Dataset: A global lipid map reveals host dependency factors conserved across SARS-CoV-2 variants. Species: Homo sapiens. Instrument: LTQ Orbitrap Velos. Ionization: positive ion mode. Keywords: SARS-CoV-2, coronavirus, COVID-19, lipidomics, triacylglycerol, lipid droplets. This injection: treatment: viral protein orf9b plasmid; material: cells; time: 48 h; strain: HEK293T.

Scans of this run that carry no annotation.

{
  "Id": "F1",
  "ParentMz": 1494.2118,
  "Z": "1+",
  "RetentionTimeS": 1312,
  "ms2": {"746.589": 63, "747.651": 100, "748.676": 61, "760.805": 12, "761.700": 13, "762.680": 8, "929.827": 5, "930.662": 9, "931.918": 5, "1435.325": 9}
}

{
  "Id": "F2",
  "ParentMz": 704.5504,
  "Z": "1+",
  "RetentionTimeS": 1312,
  "ms2": {"339.353": 20, "340.362": 33, "341.351": 25, "364.331": 72, "365.325": 100, "366.327": 59, "390.324": 6, "391.366": 13, "392.409": 8, "686.587": 49}
}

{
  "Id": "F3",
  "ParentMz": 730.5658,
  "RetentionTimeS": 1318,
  "ms2": {"339.304": 16, "340.315": 29, "341.296": 20, "390.309": 65, "391.296": 100, "392.277": 64, "711.893": 4, "712.599": 34}
}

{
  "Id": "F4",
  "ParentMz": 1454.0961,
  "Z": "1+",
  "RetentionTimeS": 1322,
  "ms2": {"720.713": 100, "721.741": 9, "734.362": 50, "734.966": 12, "753.345": 16, "805.922": 20, "860.681": 16, "902.980": 17, "1050.010": 53, "1104.843": 6, "1392.047": 25, "1392.811": 4}
}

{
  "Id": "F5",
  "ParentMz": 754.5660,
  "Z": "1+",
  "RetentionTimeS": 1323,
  "ms2": {"361.261": 16, "362.276": 27, "363.234": 19, "392.305": 63, "393.309": 100, "394.284": 56, "613.619": 8, "736.549": 33}
}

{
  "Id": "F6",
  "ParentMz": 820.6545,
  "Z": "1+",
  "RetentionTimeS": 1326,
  "ms2": {"104.107": 11, "146.982": 15, "184.074": 100, "615.569": 7, "637.554": 5, "679.568": 7, "761.549": 9}
}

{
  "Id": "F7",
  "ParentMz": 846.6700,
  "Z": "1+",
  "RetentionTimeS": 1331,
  "ms2": {"184.041": 13, "661.666": 21, "705.727": 5, "786.796": 4, "788.635": 100}
}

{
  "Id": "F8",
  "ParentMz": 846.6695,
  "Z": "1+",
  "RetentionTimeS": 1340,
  "ms2": {"661.679": 100, "705.656": 40, "788.608": 28}
}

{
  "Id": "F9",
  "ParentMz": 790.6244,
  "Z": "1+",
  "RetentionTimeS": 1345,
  "ms2": {"184.028": 100, "185.016": 26, "186.108": 7}
}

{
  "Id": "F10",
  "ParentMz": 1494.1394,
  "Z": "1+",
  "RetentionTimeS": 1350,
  "ms2": {"605.816": 100, "606.612": 38, "734.741": 19, "746.932": 59, "748.691": 64, "774.878": 37, "886.551": 52, "1271.132": 56, "1446.057": 4}
}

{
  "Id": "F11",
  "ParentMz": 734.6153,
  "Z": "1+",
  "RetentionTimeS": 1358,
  "ms2": {"184.040": 24, "537.599": 6, "555.396": 7, "593.572": 100, "636.557": 19}
}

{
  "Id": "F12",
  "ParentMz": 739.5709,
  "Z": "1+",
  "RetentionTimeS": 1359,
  "ms2": {"164.117": 4, "236.285": 5, "400.358": 10, "483.491": 6, "558.705": 49, "559.694": 32, "560.691": 9, "561.704": 6, "576.736": 20, "577.715": 16, "615.673": 4, "695.646": 100, "696.637": 72}
}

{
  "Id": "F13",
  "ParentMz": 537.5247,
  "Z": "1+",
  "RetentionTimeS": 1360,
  "ms2": {"113.059": 9, "123.120": 7, "137.148": 5, "155.148": 20, "169.166": 14, "225.286": 24, "263.282": 28, "281.250": 100, "297.316": 29, "299.301": 7, "519.655": 8}
}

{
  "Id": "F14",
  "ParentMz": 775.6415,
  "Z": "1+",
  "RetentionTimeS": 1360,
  "ms2": {"184.023": 54, "185.038": 4, "386.310": 5, "632.695": 18, "633.658": 23, "634.600": 100, "635.413": 9, "650.696": 27, "651.678": 29, "677.531": 40, "716.640": 19, "717.546": 37, "731.577": 7, "732.702": 10, "733.600": 25, "757.392": 11}
}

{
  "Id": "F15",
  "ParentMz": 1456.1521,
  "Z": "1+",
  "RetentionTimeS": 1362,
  "ms2": {"351.082": 13, "716.560": 77, "778.772": 11, "793.688": 8, "844.461": 16, "862.561": 60, "863.582": 49, "1186.223": 55, "1198.928": 45, "1234.317": 23, "1409.672": 100, "1412.062": 24, "1437.892": 84, "1438.505": 13}
}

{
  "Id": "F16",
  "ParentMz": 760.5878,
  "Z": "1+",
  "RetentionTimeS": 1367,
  "ms2": {"184.065": 38, "605.614": 12, "619.603": 100}
}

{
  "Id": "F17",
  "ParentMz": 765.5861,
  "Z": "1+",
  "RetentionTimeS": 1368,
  "ms2": {"164.066": 5, "262.252": 79, "263.233": 17, "264.231": 5, "386.217": 6, "584.565": 100, "585.610": 49, "586.629": 17, "587.685": 8, "602.557": 34, "603.595": 19, "623.526": 6, "624.554": 4, "640.665": 11, "641.599": 48, "721.526": 94, "722.537": 60}
}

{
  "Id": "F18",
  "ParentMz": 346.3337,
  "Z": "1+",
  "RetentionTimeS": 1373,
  "ms2": {"81.089": 9, "83.076": 5, "84.114": 4, "93.026": 6, "97.062": 8, "99.120": 5, "106.956": 7, "109.083": 8, "111.090": 9, "114.148": 4, "121.074": 22, "122.146": 4, "125.119": 4, "135.060": 25, "149.183": 12, "150.147": 6, "163.206": 6, "253.239": 7, "254.290": 59, "271.289": 20, "272.314": 100, "328.405": 6}
}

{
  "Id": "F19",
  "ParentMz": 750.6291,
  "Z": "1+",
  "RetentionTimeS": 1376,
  "ms2": {"184.054": 100, "185.070": 27, "186.053": 10}
}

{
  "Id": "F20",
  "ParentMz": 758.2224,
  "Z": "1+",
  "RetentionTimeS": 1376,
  "ms2": {"91.058": 11, "149.045": 45, "167.056": 25, "184.074": 8, "221.085": 28, "225.044": 33, "239.096": 27, "281.052": 33, "285.011": 16, "299.063": 100, "341.019": 23, "344.977": 19, "355.071": 37, "359.029": 73, "415.038": 45, "429.090": 12, "475.005": 5}
}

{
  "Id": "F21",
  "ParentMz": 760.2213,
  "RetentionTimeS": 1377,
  "ms2": {"149.045": 50, "151.041": 8, "167.056": 30, "184.074": 52, "221.085": 30, "222.086": 8, "223.082": 8, "225.044": 29, "226.044": 7, "227.041": 9, "239.095": 36, "240.095": 10, "241.093": 9, "281.052": 31, "282.052": 12, "283.049": 12, "299.062": 100, "300.063": 39, "301.060": 52, "341.019": 14, "342.018": 8, "343.016": 12, "355.071": 36, "356.071": 17, "357.069": 35, "359.029": 47, "360.030": 28, "361.027": 44, "415.037": 33, "416.038": 26, "417.035": 48, "429.090": 23, "430.092": 16, "431.088": 31, "503.108": 7, "505.107": 19}
}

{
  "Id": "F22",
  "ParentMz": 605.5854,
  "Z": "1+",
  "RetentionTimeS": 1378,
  "ms2": {"265.257": 33, "267.230": 5, "299.186": 70, "341.399": 7, "345.374": 7, "346.361": 63, "569.629": 9, "570.568": 100, "586.625": 17, "587.630": 53, "588.569": 91}
}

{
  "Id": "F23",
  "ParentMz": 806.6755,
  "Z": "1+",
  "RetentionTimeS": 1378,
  "ms2": {"364.261": 5, "385.445": 6, "386.357": 10, "387.401": 6, "389.457": 7, "392.322": 100, "415.363": 56, "418.497": 21, "420.361": 27, "421.399": 33, "422.440": 18, "497.357": 17, "551.437": 7, "665.706": 11, "748.746": 5, "788.649": 27}
}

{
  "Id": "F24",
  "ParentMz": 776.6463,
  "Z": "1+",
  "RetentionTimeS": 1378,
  "ms2": {"184.038": 100, "185.009": 19, "186.020": 4, "414.262": 6, "483.295": 5, "635.577": 11, "653.554": 4, "733.498": 73}
}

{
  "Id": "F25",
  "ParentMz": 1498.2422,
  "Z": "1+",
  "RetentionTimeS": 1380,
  "ms2": {"748.686": 66, "749.679": 100, "750.675": 50, "762.679": 13, "763.719": 19, "764.808": 7, "931.827": 5, "932.726": 7, "933.783": 5, "1439.362": 5}
}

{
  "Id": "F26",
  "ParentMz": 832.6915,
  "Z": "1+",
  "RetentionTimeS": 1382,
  "ms2": {"390.285": 5, "415.336": 49, "418.317": 100, "443.469": 4, "464.746": 4, "492.504": 21, "493.464": 8, "523.383": 6, "565.694": 7, "633.736": 6, "647.770": 32, "691.644": 27, "772.756": 11, "773.654": 25, "774.720": 24, "788.649": 11, "789.696": 8, "814.106": 6, "814.809": 12}
}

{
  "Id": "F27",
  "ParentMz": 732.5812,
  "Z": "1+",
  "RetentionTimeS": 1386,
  "ms2": {"339.328": 4, "340.323": 5, "364.282": 72, "365.290": 100, "366.300": 52, "367.332": 21, "368.334": 38, "369.358": 29, "392.300": 11, "393.286": 21, "394.258": 10, "713.954": 4, "714.614": 41}
}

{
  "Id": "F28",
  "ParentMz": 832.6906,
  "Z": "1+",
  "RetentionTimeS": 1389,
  "ms2": {"98.068": 14, "102.128": 25, "125.976": 13, "152.901": 15, "184.074": 100, "199.761": 13, "213.842": 13, "238.920": 13, "255.196": 16, "264.744": 15, "276.880": 13, "293.697": 14, "314.774": 15, "372.961": 15, "384.219": 13, "387.290": 65, "415.326": 14, "424.034": 13, "498.963": 14, "551.481": 13, "560.409": 17, "583.488": 13, "684.348": 13, "774.542": 43, "817.218": 23}
}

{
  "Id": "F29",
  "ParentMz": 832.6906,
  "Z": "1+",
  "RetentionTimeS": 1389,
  "ms2": {"184.085": 5, "387.427": 26, "393.366": 13, "418.397": 5, "419.037": 6, "446.348": 61, "523.354": 5, "577.368": 5, "589.711": 4, "592.284": 4, "610.171": 6, "632.574": 7, "633.550": 8, "642.745": 4, "647.763": 24, "664.526": 5, "665.586": 5, "673.785": 5, "691.747": 39, "729.748": 8, "730.663": 73, "731.627": 90, "769.693": 4, "773.685": 4, "774.646": 100, "788.569": 13, "789.569": 13, "794.582": 5, "799.707": 4, "814.767": 19, "824.206": 4}
}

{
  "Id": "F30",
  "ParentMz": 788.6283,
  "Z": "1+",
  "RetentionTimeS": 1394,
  "ms2": {"184.088": 58, "392.329": 9, "589.600": 6, "647.705": 5, "728.748": 4, "730.053": 35, "730.702": 100}
}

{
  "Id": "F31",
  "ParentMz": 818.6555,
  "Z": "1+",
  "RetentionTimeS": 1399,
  "ms2": {"184.078": 100, "185.054": 17}
}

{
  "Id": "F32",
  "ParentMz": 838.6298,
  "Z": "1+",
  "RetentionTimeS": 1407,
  "ms2": {"146.982": 100, "467.254": 4, "633.583": 43, "653.605": 6, "654.609": 22, "655.563": 65, "778.601": 9, "779.557": 24, "838.632": 11}
}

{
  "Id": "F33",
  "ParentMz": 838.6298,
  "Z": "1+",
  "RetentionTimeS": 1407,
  "ms2": {"655.656": 16, "777.894": 5, "778.878": 35, "779.903": 100}
}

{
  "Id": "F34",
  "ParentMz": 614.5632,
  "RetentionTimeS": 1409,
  "ms2": {"100.009": 49, "111.884": 51, "155.166": 52, "174.188": 48, "250.253": 100, "259.042": 57, "301.825": 47, "390.945": 48, "409.777": 51, "423.142": 52, "457.035": 48, "505.812": 54, "562.868": 56, "567.267": 58, "581.460": 60}
}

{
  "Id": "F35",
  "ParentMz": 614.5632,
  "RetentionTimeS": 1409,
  "ms2": {"314.322": 51, "315.320": 29, "341.334": 29, "342.213": 4, "578.958": 12, "579.589": 100, "596.613": 27, "597.649": 76}
}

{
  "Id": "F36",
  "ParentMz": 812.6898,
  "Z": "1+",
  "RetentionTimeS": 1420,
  "ms2": {"120.967": 8, "146.982": 16, "163.077": 5, "180.089": 5, "184.074": 100, "207.999": 27, "214.789": 4, "261.908": 5, "264.267": 18, "265.273": 14, "323.989": 5, "381.931": 5, "491.356": 5, "560.875": 6, "590.125": 5, "733.883": 5, "753.554": 5}
}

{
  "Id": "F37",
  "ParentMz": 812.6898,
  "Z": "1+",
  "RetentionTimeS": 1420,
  "ms2": {"184.124": 7, "631.727": 6, "632.722": 11, "671.556": 12, "752.661": 8, "753.569": 29, "769.685": 7, "794.745": 100}
}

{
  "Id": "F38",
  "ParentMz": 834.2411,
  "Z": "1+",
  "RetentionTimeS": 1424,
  "ms2": {"149.045": 47, "151.042": 6, "167.056": 28, "221.085": 41, "222.086": 11, "223.082": 11, "225.044": 31, "226.045": 9, "239.096": 42, "240.096": 14, "241.093": 13, "281.052": 24, "282.053": 8, "283.051": 8, "285.011": 30, "286.012": 12, "287.008": 10, "299.063": 74, "300.063": 28, "301.060": 23, "341.019": 7, "344.977": 11, "346.976": 8, "355.071": 100, "356.072": 50, "357.069": 52, "359.029": 33, "360.031": 18, "361.028": 18, "400.983": 6, "415.038": 19, "416.039": 15, "417.036": 17, "418.996": 7, "420.994": 6, "429.090": 6}
}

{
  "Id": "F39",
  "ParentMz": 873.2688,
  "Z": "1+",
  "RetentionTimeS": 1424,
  "ms2": {"120.966": 44, "122.863": 4, "146.982": 10, "164.009": 83, "183.808": 4, "184.073": 16, "189.010": 4, "203.205": 6, "234.179": 5, "275.951": 5, "299.817": 4, "370.350": 5, "463.220": 5, "474.760": 5, "484.114": 4, "527.299": 7, "578.450": 5, "583.176": 5, "612.227": 5, "704.011": 4, "709.610": 29, "710.625": 19, "731.595": 100, "732.600": 54, "737.814": 5, "781.057": 5, "788.564": 8, "797.948": 5, "799.532": 5, "829.578": 19, "830.589": 7}
}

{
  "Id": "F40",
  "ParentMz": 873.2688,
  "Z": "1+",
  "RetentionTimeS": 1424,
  "ms2": {"687.829": 9, "731.716": 87, "732.714": 43, "749.661": 6, "788.692": 6, "790.792": 7, "791.702": 7, "812.693": 4, "813.637": 37, "814.749": 14, "829.645": 100, "830.682": 56}
}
